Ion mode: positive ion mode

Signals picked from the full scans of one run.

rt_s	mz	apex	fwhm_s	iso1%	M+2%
38	311.294	2.1e5	28	-	-
38	286.274	1.6e5	22	-	-
41	225.987	1.2e6	32	-	-
41	200.972	4.4e5	16	-	-
41	154.990	3.6e5	16	-	-
41	202.988	3.5e5	22	-	-
41	421.322	3.5e5	28	-	-
41	173.030	3.1e5	32	-	-
41	285.066	2.1e5	16	-	-
41	241.180	1.8e5	38	-	-
45	226.012	8.4e5	13	-	-
45	397.191	7.2e5	32	-	-
45	225.996	6.2e5	19	-	-
45	306.892	4.5e5	41	-	-
45	202.951	4.2e5	16	-	-
45	202.078	4.0e5	38	-	-
45	201.976	3.8e5	19	-	-
45	449.354	2.6e5	19	-	-
45	230.946	2.4e5	22	-	-
45	207.159	2.0e5	19	-	-
45	208.944	2.0e5	25	-	-
45	199.989	1.7e5	22	-	-
48	237.938	8.0e5	38	-	-
48	284.911	7.0e5	32	-	-
48	283.263	6.9e5	19	-	-
48	241.216	4.5e5	16	-	-
48	186.058	4.3e5	19	-	-
48	209.981	4.3e5	13	-	-
48	262.988	3.3e5	25	-	-
48	234.952	2.9e5	28	-	-
48	238.943	2.9e5	16	-	-
51	309.937	1.2e6	13	-	-
51	255.232	6.2e5	28	-	-
51	258.887	3.7e5	16	-	-
51	203.983	3.4e5	16	-	-
51	228.990	2.4e5	16	-	-
54	316.914	6.8e5	9	-	-
57	151.035	8.7e5	9	-	-
57	151.034	7.1e5	16	-	-
64	206.885	1.2e6	13	-	-
70	145.543	1.1e6	13	-	-
70	145.543	7.1e5	19	-	-
70	167.012	5.5e5	25	-	-
70	175.118	3.3e5	13	-	-
82	282.087	7.8e5	9	-	-
82	388.085	7.5e5	13	-	-
82	372.620	7.0e5	13	-	-
82	194.049	6.6e5	9	-	-
82	380.609	6.3e5	9	-	-
82	468.615	5.6e5	19	-	-
82	194.047	4.4e5	19	-	-
82	203.052	3.5e5	28	-	-
82	181.071	1.7e5	28	-	-
86	541.141	1.2e6	16	-	-
86	162.556	1.1e6	13	-	-
86	630.668	1.0e6	13	-	-
86	550.648	9.1e5	16	-	-
86	453.145	8.9e5	16	-	-
86	460.616	8.5e5	16	62	-
86	363.113	8.4e5	16	-	-
86	639.674	7.8e5	13	-	-
86	365.105	7.2e5	19	-	-
86	559.152	6.2e5	19	-	-
86	560.152	5.7e5	13	-	-
86	259.081	5.5e5	22	-	-
86	380.590	4.7e5	16	-	-
86	204.087	3.3e5	22	-	-
86	534.171	3.3e5	13	-	-
86	471.620	2.7e5	16	-	-
89	444.140	4.5e5	19	-	-
89	179.055	3.4e5	16	-	-
92	145.537	8.3e5	13	-	-
92	522.165	7.6e5	13	-	-
92	461.134	5.7e5	16	-	-
92	533.136	5.5e5	9	-	-
92	208.030	3.6e5	22	-	-
92	209.030	1.7e5	19	-	-
95	370.083	1.3e6	16	26	-
95	289.057	1.0e6	16	28	-
95	451.109	1.0e6	13	-	-
95	371.102	7.9e5	16	-	-
95	378.590	7.8e5	16	-	-
95	228.544	7.8e5	13	-	-
95	532.136	7.2e5	13	-	-
95	145.537	6.8e5	19	-	-
95	300.060	6.6e5	22	-	-
95	371.083	4.6e5	19	-	-
95	720.140	4.5e5	28	-	-
95	542.141	3.6e5	13	-	-
95	353.091	3.3e5	16	-	-
95	281.070	2.3e5	19	-	-
98	361.078	1.1e6	22	61	-
98	394.075	1.1e6	13	-	-
98	408.010	6.7e5	13	-	-
98	304.044	6.2e5	16	-	-
98	280.051	4.9e5	16	-	-
98	585.057	4.5e5	13	-	-
98	200.044	2.0e5	28	-	-
101	145.534	1.1e6	25	-	-
101	370.080	9.9e5	19	-	-
